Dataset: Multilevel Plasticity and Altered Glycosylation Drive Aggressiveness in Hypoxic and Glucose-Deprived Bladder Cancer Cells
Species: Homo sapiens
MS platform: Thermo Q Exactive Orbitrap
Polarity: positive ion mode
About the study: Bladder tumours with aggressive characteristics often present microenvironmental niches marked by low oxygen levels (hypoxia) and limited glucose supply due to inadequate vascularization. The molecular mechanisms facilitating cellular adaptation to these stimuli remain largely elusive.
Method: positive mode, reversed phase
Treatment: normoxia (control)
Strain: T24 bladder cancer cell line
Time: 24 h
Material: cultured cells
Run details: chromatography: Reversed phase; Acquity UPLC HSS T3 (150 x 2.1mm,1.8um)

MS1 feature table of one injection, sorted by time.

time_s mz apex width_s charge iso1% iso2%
170 175.112 5.2e4 15 - - -
171 143.551 1.9e5 6 - - -
171 135.061 1.6e5 9 - - -
171 265.016 1.4e5 8 - - -
171 283.026 1.0e5 6 - - -
171 237.021 9.4e4 6 - - -
171 225.070 7.6e4 6 - - -
171 182.919 5.7e4 17 - - -
171 182.977 5.2e4 11 - - -
172 147.080 3.1e5 11 - - -
172 353.116 1.6e5 8 - - -
172 423.977 9.6e4 6 - - -
172 412.984 7.9e4 5 - - -
172 150.951 5.3e4 22 - - -
173 273.167 2.1e5 9 - - -
173 82.066 1.6e5 401 - - -
173 113.997 1.3e5 15 - - -
175 190.050 6.7e4 28 - - -
175 165.051 6.3e4 27 - - -
175 247.205 5.5e4 15 - - -
176 194.966 1.5e5 189 - - -
176 127.047 8.0e4 8 - - -
176 100.015 6.5e4 23 - - -
177 125.964 1.6e5 287 - - -
177 117.091 7.9e4 20 - - -
177 148.076 6.8e4 6 - - -
177 209.154 6.6e4 22 - - -
177 115.968 6.1e4 32 - - -
177 138.063 5.6e4 18 - - -
177 537.166 5.5e4 6 - - -
178 174.185 1.6e5 6 - - -
178 136.005 7.2e4 9 - - -
178 113.951 7.0e4 9 - - -
178 108.001 6.9e4 31 - - -
178 110.051 5.9e4 43 - - -
178 98.539 5.8e4 27 - - -
178 132.976 5.3e4 13 - - -
180 194.115 1.3e5 5 - - -
180 249.185 7.2e4 19 - - -
180 154.486 5.9e4 10 - - -
180 140.115 5.6e4 19 - - -
181 178.032 1.5e5 441 - - -
181 309.948 7.0e4 37 - - -
181 179.072 6.4e4 15 - - -
181 181.159 5.8e4 6 - - -
182 90.009 2.3e5 15 - - -
182 262.237 2.2e5 5 - - -
182 136.016 1.7e5 43 - - -
182 383.264 9.5e4 9 - - -
182 164.107 6.0e4 17 - - -
184 136.038 9.4e4 17 - - -
184 113.977 8.2e4 10 - - -
184 83.015 8.1e4 193 - - -
184 195.174 7.9e4 152 - - -
184 202.144 7.7e4 9 - - -
184 254.047 7.2e4 13 - - -
184 233.967 5.8e4 13 - - -
185 83.038 1.6e5 366 - - -
185 227.164 1.2e5 11 - - -
185 178.159 9.6e4 37 - - -
185 162.949 8.3e4 174 - - -
185 267.157 7.7e4 5 - - -
185 232.967 6.4e4 11 - - -
185 156.984 6.1e4 25 - - -
186 217.107 2.2e5 10 - - -
186 185.116 1.2e5 19 - - -
186 218.951 9.4e4 190 - - -
186 239.089 8.0e4 8 - - -
186 109.990 7.6e4 24 - - -
186 149.940 6.9e4 5 - - -
186 182.977 6.3e4 18 - - -
186 199.180 6.2e4 11 - - -
186 182.919 5.7e4 11 - - -
186 240.048 5.6e4 17 - - -
186 98.486 5.3e4 19 - - -
186 277.904 5.2e4 14 - - -
187 113.960 1.4e5 13 - - -
187 329.933 6.0e4 27 - - -
187 261.888 5.8e4 9 - - -
189 215.164 5.4e4 18 - - -
189 102.063 4.8e4 11 - - -
190 268.085 1.9e5 5 - - -
190 239.048 1.8e5 5 - - -
190 143.045 7.6e4 37 - - -
190 200.047 7.4e4 6 - - -
190 91.025 6.3e4 13 - - -
190 153.054 6.1e4 28 - - -
191 251.164 1.6e5 11 - - -
191 190.159 7.9e4 98 - - -
191 219.972 6.9e4 39 - - -
191 159.117 6.2e4 20 - - -
191 202.102 6.1e4 29 - - -
191 151.096 5.8e4 10 - - -
191 128.514 5.8e4 9 - - -
191 164.115 5.7e4 14 - - -
191 462.146 5.1e4 10 - - -
192 197.117 2.3e5 9 - - -
192 136.029 8.1e4 19 - - -
192 193.122 7.5e4 14 - - -
192 107.071 6.4e4 16 - - -
192 138.063 6.3e4 21 - - -
192 150.951 6.2e4 14 - - -
194 163.133 2.5e5 11 - - -
194 136.016 2.0e5 43 - - -
194 162.070 1.8e5 199 - - -
194 154.983 1.1e5 65 - - -
194 186.185 8.8e4 10 - - -
194 143.034 8.1e4 79 - - -
194 89.060 7.0e4 111 - - -
194 120.528 6.7e4 9 - - -
194 80.025 6.5e4 9 - - -
194 125.949 5.7e4 65 - - -
195 72.938 2.4e5 250 - - -
195 171.034 1.2e5 192 - - -
195 144.037 9.2e4 165 - - -
195 249.938 5.6e4 13 - - -
196 167.154 1.8e5 6 - - -
196 255.938 1.7e5 203 - - -
196 281.094 7.8e4 16 - - -
196 124.076 7.5e4 30 - - -
196 172.133 6.0e4 11 - - -
196 74.531 5.5e4 13 - - -
196 172.996 5.3e4 9 - - -
197 136.064 1.8e5 87 - - -
197 281.953 1.0e5 179 - - -
197 127.954 6.9e4 14 - - -
197 213.983 6.8e4 25 - - -
197 125.991 5.8e4 9 - - -
197 130.017 5.3e4 9 - - -
199 113.960 1.5e5 42 - - -
199 126.024 6.4e4 81 - - -
200 88.510 2.9e5 275 - - -
200 136.030 2.6e5 10 - - -
200 113.970 2.5e5 14 - - -
200 216.159 1.8e5 4 - - -
200 215.993 1.6e5 183 - - -
200 155.001 1.6e5 11 - - -
200 143.049 1.6e5 14 - - -
200 98.515 1.0e5 93 - - -
200 110.027 9.0e4 9 - - -
200 125.994 8.4e4 11 - - -
200 143.034 8.1e4 87 - - -
200 98.518 8.0e4 5 - - -
200 182.999 7.8e4 5 - - -
200 186.149 7.7e4 5 - - -
200 141.968 6.7e4 5 - - -
201 154.978 1.5e5 14 - - -
201 206.117 6.0e4 5 - - -
201 183.051 5.8e4 9 - - -
203 136.012 2.1e5 11 - - -
203 121.029 1.9e5 145 - - -
203 113.956 1.9e5 13 - - -
203 113.967 1.3e5 175 - - -
203 135.981 1.0e5 9 - - -
203 113.933 9.1e4 9 - - -
203 143.085 8.9e4 141 - - -
203 143.029 8.7e4 8 - - -
203 143.045 8.6e4 19 - - -
203 125.978 7.6e4 8 - - -
203 110.014 7.6e4 15 - - -
203 182.970 6.3e4 6 - - -
203 225.109 6.1e4 34 - - -
203 98.507 6.0e4 13 - - -
204 113.996 1.6e5 61 - - -
204 241.068 1.2e5 28 - - -
204 309.227 1.1e5 8 - - -
204 289.927 7.8e4 86 - - -
205 207.159 3.0e5 6 - - -
205 243.044 1.8e5 6 - - -
205 83.086 6.9e4 113 - - -
205 202.102 6.7e4 18 - - -
205 225.148 6.5e4 9 - - -
205 229.893 5.2e4 10 - - -
206 179.990 3.0e5 204 - - -
206 259.016 2.9e5 6 - - -
206 217.990 1.6e5 8 - - -
206 206.039 1.3e5 5 - - -
206 154.984 1.2e5 75 - - -
206 77.999 1.1e5 154 - - -
206 190.944 1.1e5 183 - - -
206 202.017 9.5e4 13 - - -
208 178.123 1.9e5 470 - - -
209 245.948 8.3e4 158 - - -
210 183.078 1.2e5 5 - - -
210 153.054 1.0e5 27 - - -
211 90.009 2.8e5 27 - - -
211 289.027 2.5e5 8 - - -
211 273.054 1.5e5 8 - - -
211 248.000 1.3e5 8 - - -
211 236.050 1.3e5 8 - - -
211 169.086 1.1e5 16 - - -
211 138.091 6.0e4 24 - - -
213 198.004 2.4e5 8 - - -
213 136.064 1.8e5 21 - - -
213 172.018 6.6e4 43 - - -
213 215.125 6.6e4 27 - - -
213 140.115 5.5e4 16 - - -
213 379.084 5.5e4 6 - - -
214 179.064 2.6e5 137 - - -
214 135.044 1.5e5 160 - - -
214 135.980 1.5e5 25 - - -
214 113.932 1.2e5 15 - - -
214 156.984 6.3e4 16 - - -
214 215.164 5.7e4 6 - - -
215 151.047 8.6e4 5 - - -
215 105.034 8.1e4 62 - - -
215 200.083 6.5e4 18 - - -
216 246.946 2.5e5 195 - - -
216 181.086 2.0e5 9 - - -
216 149.060 1.6e5 10 - - -
216 125.991 6.5e4 68 - - -
216 154.123 6.1e4 35 - - -
216 183.013 5.9e4 14 - - -
216 98.539 5.5e4 28 - - -
218 98.516 1.0e5 63 - - -
218 537.166 6.9e4 27 - - -
218 136.084 6.1e4 9 - - -
218 172.133 6.0e4 23 - - -
218 130.017 6.0e4 19 - - -
219 130.977 1.5e5 263 - - -
219 302.914 7.0e4 44 - - -
219 182.977 6.1e4 20 - - -
219 127.021 5.7e4 8 - - -
219 123.092 5.5e4 24 - - -
219 110.016 5.0e4 13 - - -
219 149.017 4.9e4 15 - - -
220 113.960 1.4e5 51 - - -
220 154.985 1.1e5 8 - - -
220 318.886 9.5e4 199 - - -
220 113.970 9.2e4 14 - - -
220 142.994 8.0e4 145 - - -
220 131.086 7.0e4 42 - - -
220 117.091 6.7e4 33 - - -
220 150.951 5.9e4 18 - - -
221 208.955 7.0e4 22 - - -
221 247.206 6.1e4 14 - - -
221 189.110 5.9e4 10 - - -
221 528.498 5.9e4 18 - - -
223 268.063 9.3e4 11 - - -
223 249.185 7.8e4 62 - - -
223 108.001 6.5e4 22 - - -
223 80.025 5.9e4 20 - - -
223 192.175 5.8e4 9 - - -
223 179.143 5.8e4 13 - - -
224 297.925 1.6e5 163 - - -
224 109.084 5.2e4 10 - - -
225 181.170 1.6e5 8 - - -
225 124.112 1.5e5 5 - - -
225 113.997 1.4e5 29 - - -
225 221.017 1.1e5 174 - - -
225 178.159 9.4e4 13 - - -
225 288.906 6.2e4 14 - - -
225 141.127 6.1e4 20 - - -
225 126.955 6.0e4 28 - - -
225 445.120 5.9e4 29 - - -
227 113.961 1.2e5 11 - - -
227 113.977 1.0e5 29 - - -
227 160.987 7.8e4 34 - - -
227 206.117 7.4e4 30 - - -
227 101.985 6.9e4 46 - - -
227 183.051 6.1e4 32 - - -
228 199.130 3.0e5 10 - - -
228 177.148 2.2e5 6 - - -
228 92.523 1.2e5 286 - - -
228 101.097 1.1e5 5 - - -
228 155.043 1.1e5 23 - - -
228 136.006 6.9e4 10 - - -
228 175.112 6.5e4 6 - - -
228 172.018 6.3e4 27 - - -
228 129.055 5.1e4 14 - - -
229 259.894 3.0e5 206 - - -
229 143.045 8.3e4 6 - - -
229 159.117 7.8e4 63 - - -
229 98.486 5.7e4 54 - - -
230 144.024 2.4e5 218 - - -
230 136.017 1.6e5 46 - - -
230 164.107 1.1e5 130 - - -
230 136.004 9.9e4 10 - - -
230 149.132 9.6e4 277 - - -
230 113.951 8.6e4 14 - - -
230 298.925 7.5e4 152 - - -
230 193.159 6.6e4 14 - - -
230 182.994 5.1e4 15 - - -
232 136.026 2.0e5 416 - - -
232 136.038 1.1e5 44 - - -
232 139.020 1.0e5 399 - - -
232 219.972 9.0e4 52 - - -
232 213.149 8.0e4 5 - - -
232 309.948 6.5e4 30 - - -
232 101.080 5.7e4 9 - - -
232 162.099 5.7e4 22 - - -
232 202.102 5.6e4 14 - - -
232 225.148 5.5e4 9 - - -
233 121.029 2.1e5 5 - - -
233 154.967 1.2e5 238 - - -
233 130.043 8.2e4 25 - - -
233 143.045 8.1e4 19 - - -
233 124.076 6.7e4 76 - - -
233 149.030 6.7e4 34 - - -
234 189.110 7.6e4 24 - - -
234 462.146 6.0e4 17 - - -
234 183.012 5.8e4 9 - - -
235 136.016 1.8e5 30 - - -
235 183.138 8.1e4 58 - - -
235 91.055 5.8e4 30 - - -
235 179.985 5.7e4 16 - - -
237 121.029 2.1e5 22 - - -
237 199.169 1.6e5 430 - - -
237 200.164 1.4e5 13 - - -
237 116.002 1.3e5 310 - - -
237 150.091 9.4e4 461 - - -
237 166.022 7.0e4 23 - - -
238 290.269 1.4e5 5 - - -
238 97.065 1.3e5 422 - - -
238 109.011 7.1e4 61 - - -
238 222.146 7.0e4 8 - - -
238 379.083 6.5e4 24 - - -
239 285.167 1.1e5 156 - - -
241 213.983 6.4e4 8 - - -
241 153.054 6.1e4 18 - - -
242 141.091 2.0e5 369 - - -
242 201.112 1.3e5 9 - - -
242 218.984 6.0e4 13 - - -
242 126.955 5.7e4 18 - - -
243 90.009 2.9e5 15 - - -
243 113.096 1.5e5 43 - - -
243 183.985 1.5e5 227 - - -
243 155.987 1.4e5 243 - - -
243 218.139 1.4e5 9 - - -
243 127.982 8.2e4 174 - - -
243 163.991 7.1e4 16 - - -
243 153.998 6.6e4 29 - - -
244 160.043 2.1e5 6 - - -
244 335.106 2.0e5 6 - - -
244 176.071 1.2e5 5 - - -
244 215.529 1.0e5 5 - - -
244 195.174 7.8e4 56 - - -
244 83.050 7.2e4 42 - - -
244 154.978 7.0e4 30 - - -
244 302.914 6.0e4 30 - - -
244 140.021 5.9e4 11 - - -
244 255.043 5.8e4 16 - - -
244 164.115 4.9e4 9 - - -
246 512.475 9.3e4 38 - - -
246 167.982 7.3e4 104 - - -
246 115.958 6.0e4 27 - - -
247 610.183 7.4e4 63 - - -
247 149.060 6.7e4 14 - - -
247 129.127 6.0e4 19 - - -
248 204.138 2.0e5 11 - - -
248 253.063 1.8e5 9 - - -
248 125.981 6.8e4 15 - - -
248 179.143 6.4e4 23 - - -
248 163.491 6.3e4 13 - - -
248 137.071 5.4e4 14 - - -
249 98.516 9.1e4 34 - - -
249 295.968 6.5e4 10 - - -
249 145.985 6.5e4 10 - - -
249 154.123 5.8e4 13 - - -
249 261.887 5.6e4 8 - - -
249 169.086 5.4e4 11 - - -
249 97.534 4.8e4 9 - - -
251 180.027 9.5e4 157 - - -
251 156.010 9.2e4 262 - - -
251 190.123 8.6e4 137 - - -
251 281.094 8.1e4 27 - - -
251 289.927 8.0e4 24 - - -
251 178.946 7.8e4 16 - - -
251 221.944 6.7e4 29 - - -
251 193.159 6.6e4 44 - - -
251 91.055 6.6e4 24 - - -
251 93.070 6.5e4 28 - - -
251 101.079 5.1e4 18 - - -
252 204.102 1.2e5 387 - - -
252 445.119 5.4e4 8 - - -
253 296.965 1.4e5 207 - - -
253 168.980 6.7e4 46 - - -
253 179.985 6.1e4 18 - - -
253 288.906 5.9e4 18 - - -
253 208.955 5.8e4 5 - - -
253 206.190 5.5e4 10 - - -
254 109.990 9.0e4 96 - - -
254 162.974 8.4e4 100 - - -
256 161.050 1.6e5 172 - - -
256 191.104 1.2e5 27 - - -
256 185.154 9.7e4 410 - - -
256 136.031 7.2e4 28 - - -
256 127.954 6.9e4 29 - - -
256 182.977 6.2e4 24 - - -
256 215.164 5.2e4 8 - - -
257 197.154 9.4e4 329 - - -
257 99.513 9.2e4 179 - - -
257 146.039 8.1e4 141 - - -
257 143.045 7.2e4 14 - - -
257 126.024 7.1e4 15 - - -
257 160.987 6.2e4 11 - - -
257 115.968 5.8e4 14 - - -
258 113.961 1.1e5 6 - - -
258 177.091 7.4e4 144 - - -
258 148.474 6.7e4 15 - - -
